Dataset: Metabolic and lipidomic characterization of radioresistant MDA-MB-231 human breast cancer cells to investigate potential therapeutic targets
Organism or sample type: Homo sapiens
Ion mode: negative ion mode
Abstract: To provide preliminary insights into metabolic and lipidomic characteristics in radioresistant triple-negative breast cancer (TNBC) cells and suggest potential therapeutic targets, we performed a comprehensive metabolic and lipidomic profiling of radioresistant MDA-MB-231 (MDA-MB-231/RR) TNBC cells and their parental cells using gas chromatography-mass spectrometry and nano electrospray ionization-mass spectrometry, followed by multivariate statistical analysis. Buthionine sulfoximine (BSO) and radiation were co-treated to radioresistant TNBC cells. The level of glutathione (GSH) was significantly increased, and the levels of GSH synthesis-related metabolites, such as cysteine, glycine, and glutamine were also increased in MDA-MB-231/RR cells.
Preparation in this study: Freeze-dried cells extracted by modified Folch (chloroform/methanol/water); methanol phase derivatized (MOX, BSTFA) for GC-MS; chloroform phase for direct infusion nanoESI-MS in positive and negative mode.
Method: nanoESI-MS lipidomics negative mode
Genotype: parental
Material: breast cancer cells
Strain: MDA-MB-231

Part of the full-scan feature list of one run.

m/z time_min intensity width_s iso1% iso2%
534.3 1.29 4.0e3 2 - -
580.2 1.29 3.9e3 9 - -
533.1 1.29 3.2e3 6 - -
512.2 1.29 3.0e3 9 - -
749.6 1.29 2.6e3 12 - -
838.5 1.29 2.4e3 5 - -
857.6 1.29 2.4e3 2 - -
616.1 1.29 5.9e3 6 - -
774.6 1.29 3.3e3 6 - -
549.2 1.29 2.8e3 6 - -
887.0 1.29 2.7e3 1 - -
835.6 1.29 5.8e3 5 - -
807.7 1.29 5.3e3 21 - -
784.2 1.29 3.9e3 14 - -
597.3 1.29 3.4e3 12 - -
784.7 1.29 3.4e3 2 - -
805.5 1.29 3.0e3 9 - -
1038.4 1.29 2.4e3 4 - -
1035.9 1.29 2.3e3 3 - -
789.4 1.29 5.2e3 2 - -
776.6 1.29 4.6e3 3 - -
632.6 1.29 2.8e3 9 - -
618.4 1.29 2.5e3 5 - -
837.5 1.29 2.3e3 11 - -
805.1 1.29 2.3e3 2 - -
1087.2 1.29 2.2e3 1 - -
818.5 1.30 4.3e3 4 82 -
758.8 1.30 3.5e3 8 - -
1041.5 1.30 2.6e3 15 68 -
721.6 1.30 2.5e3 6 - -
1064.5 1.30 2.3e3 6 - -
579.9 1.30 2.3e3 3 - -
649.1 1.30 2.3e3 11 - -
636.9 1.30 2.2e3 19 - -
596.2 1.30 6.0e3 10 54 -
587.9 1.30 5.4e3 6 - -
556.9 1.30 4.8e3 7 - -
580.8 1.30 3.0e3 2 - -
762.1 1.30 2.5e3 3 - -
634.5 1.30 2.5e3 17 - -
722.5 1.30 2.4e3 6 - -
748.7 1.30 5.0e3 2 - -
550.2 1.30 3.9e3 12 - -
802.5 1.30 2.6e3 9 59 -
863.6 1.30 6.3e3 4 - -
616.2 1.30 4.8e3 7 - -
757.6 1.30 3.0e3 2 - -
549.1 1.30 2.8e3 6 - -
593.0 1.30 2.5e3 4 - -
844.5 1.30 2.5e3 4 - -
606.0 1.30 2.3e3 11 - -
593.8 1.30 6.0e3 1 - -
633.2 1.30 3.4e3 2 - -
1065.5 1.30 2.6e3 2 - -
792.5 1.30 2.6e3 4 - -
776.9 1.30 2.3e3 2 - -
596.4 1.31 4.5e3 4 48 -
512.1 1.31 3.2e3 12 - -
641.1 1.31 2.8e3 2 - -
861.2 1.31 2.4e3 2 - -
732.3 1.31 2.3e3 10 - -
865.5 1.31 2.2e3 3 - -
835.6 1.31 6.2e3 5 78 -
611.3 1.31 5.0e3 6 - -
776.6 1.31 3.1e3 6 72 -
832.6 1.31 2.8e3 6 - -
600.2 1.31 2.7e3 4 - -
540.0 1.31 3.3e3 2 - -
595.2 1.31 5.1e3 5 - -
889.7 1.31 3.2e3 7 - -
807.1 1.31 2.7e3 1 - -
1068.5 1.31 2.7e3 5 - -
581.8 1.31 2.6e3 4 - -
804.4 1.31 2.5e3 1 62 -
1062.5 1.31 2.4e3 3 - -
886.6 1.32 4.7e3 4 - -
836.3 1.32 3.3e3 4 - -
549.0 1.32 2.5e3 1 - -
789.4 1.32 5.8e3 5 - -
508.7 1.32 4.9e3 3 - -
762.5 1.32 3.7e3 8 38 -
761.7 1.32 3.5e3 1 - -
569.1 1.32 2.4e3 2 - -
509.4 1.32 5.1e3 1 - -
538.7 1.32 4.7e3 4 - -
578.0 1.32 4.5e3 11 - -
833.5 1.32 3.4e3 6 - -
533.9 1.32 3.3e3 9 - -
762.4 1.32 2.8e3 13 50 -
609.9 1.32 5.9e3 9 - -
748.6 1.32 4.9e3 1 - -
508.3 1.32 3.5e3 5 - -
533.1 1.32 3.1e3 8 - -
579.8 1.32 2.6e3 2 - -
791.4 1.32 2.6e3 4 81 -
913.7 1.32 2.2e3 5 - -
1086.9 1.32 2.2e3 1 - -
607.1 1.32 4.9e3 8 - -
758.1 1.32 4.1e3 8 - -
719.6 1.32 2.7e3 13 - -
862.8 1.32 2.4e3 1 - -
1014.5 1.32 2.2e3 8 - -
607.9 1.33 5.5e3 6 - -
818.2 1.33 3.3e3 2 - -
484.1 1.33 2.3e3 10 - -
883.6 1.33 2.3e3 4 - -
642.2 1.33 2.3e3 5 - -
1012.4 1.33 2.3e3 9 90 -
1058.4 1.33 2.2e3 4 - -
817.5 1.33 2.2e3 2 - -
808.2 1.33 5.1e3 12 57 -
568.2 1.33 5.0e3 5 - -
597.0 1.33 3.1e3 7 - -
631.1 1.33 3.1e3 3 - -
1067.8 1.33 2.7e3 21 - -
591.6 1.33 2.5e3 3 - -
787.4 1.33 5.3e3 2 - -
790.3 1.33 3.9e3 7 - -
540.0 1.33 3.4e3 6 - -
630.1 1.33 3.1e3 4 - -
625.2 1.33 2.8e3 7 - -
606.0 1.33 2.7e3 4 - -
622.2 1.33 2.6e3 5 - -
773.6 1.33 2.5e3 8 - -
805.9 1.33 2.2e3 3 - -
534.4 1.33 4.3e3 1 - -
808.8 1.33 4.1e3 10 - -
632.1 1.33 3.5e3 5 - -
579.1 1.33 3.2e3 6 - -
619.1 1.33 2.4e3 11 - -
886.7 1.33 5.4e3 5 - -
864.7 1.33 3.9e3 6 46 -
533.1 1.33 2.9e3 9 - -
722.6 1.33 2.8e3 10 49 -
626.1 1.33 2.3e3 9 - -
864.5 1.34 3.7e3 4 48 -
618.0 1.34 3.4e3 6 - -
615.3 1.34 2.7e3 9 - -
830.8 1.34 2.3e3 11 - -
647.0 1.34 2.3e3 6 - -
508.8 1.34 5.4e3 4 - -
758.1 1.34 3.8e3 8 - -
889.6 1.34 3.7e3 3 35 -
534.1 1.34 3.4e3 7 - -
617.0 1.34 3.1e3 7 - -
1066.7 1.34 3.0e3 8 - -
837.8 1.34 2.2e3 3 - -
507.1 1.34 2.9e3 7 - -
777.5 1.34 2.4e3 8 - -
581.1 1.34 3.3e3 9 - -
1037.2 1.34 3.1e3 4 - -
774.6 1.34 3.0e3 3 - -
833.7 1.34 2.9e3 4 - -
746.6 1.34 2.7e3 5 - -
836.5 1.35 3.8e3 7 - -
810.1 1.35 3.3e3 1 - -
1038.9 1.35 3.1e3 4 - -
559.9 1.35 4.5e3 5 - -
576.1 1.35 3.4e3 11 - -
632.5 1.35 3.1e3 20 - -
844.6 1.35 3.0e3 4 - -
816.4 1.35 2.9e3 9 - -
623.0 1.35 2.7e3 7 - -
844.6 1.35 2.6e3 5 - -
838.5 1.35 2.4e3 5 - -
597.8 1.35 2.3e3 6 - -
598.3 1.35 2.3e3 4 - -
721.5 1.35 2.3e3 5 - -
761.0 1.35 6.0e3 8 - -
595.5 1.35 4.5e3 3 - -
886.4 1.35 4.0e3 3 - -
807.1 1.35 3.0e3 2 - -
551.9 1.35 2.9e3 7 - -
587.9 1.35 4.8e3 10 - -
590.8 1.35 2.6e3 1 - -
569.2 1.35 2.6e3 3 - -
621.1 1.35 2.3e3 10 - -
718.6 1.35 4.5e3 5 - -
567.0 1.35 4.0e3 2 - -
805.6 1.35 3.0e3 1 - -
761.7 1.36 4.0e3 2 - -
576.2 1.36 3.2e3 6 - -
580.0 1.36 2.6e3 2 - -
812.4 1.36 2.6e3 6 - -
579.1 1.36 2.6e3 8 - -
773.7 1.36 2.5e3 7 - -
643.1 1.36 2.3e3 9 - -
1062.2 1.36 2.3e3 10 - -
785.5 1.36 5.9e3 2 - -
861.6 1.36 3.7e3 7 79 -
618.4 1.36 3.2e3 6 - -
837.5 1.36 2.6e3 10 - -
836.8 1.36 2.5e3 1 - -
635.0 1.36 2.5e3 9 - -
748.7 1.36 4.4e3 1 - -
1068.2 1.36 2.4e3 7 - -
552.5 1.36 2.3e3 3 - -
1060.7 1.36 2.6e3 7 - -
863.6 1.36 5.1e3 3 - -
836.0 1.36 3.3e3 1 - -
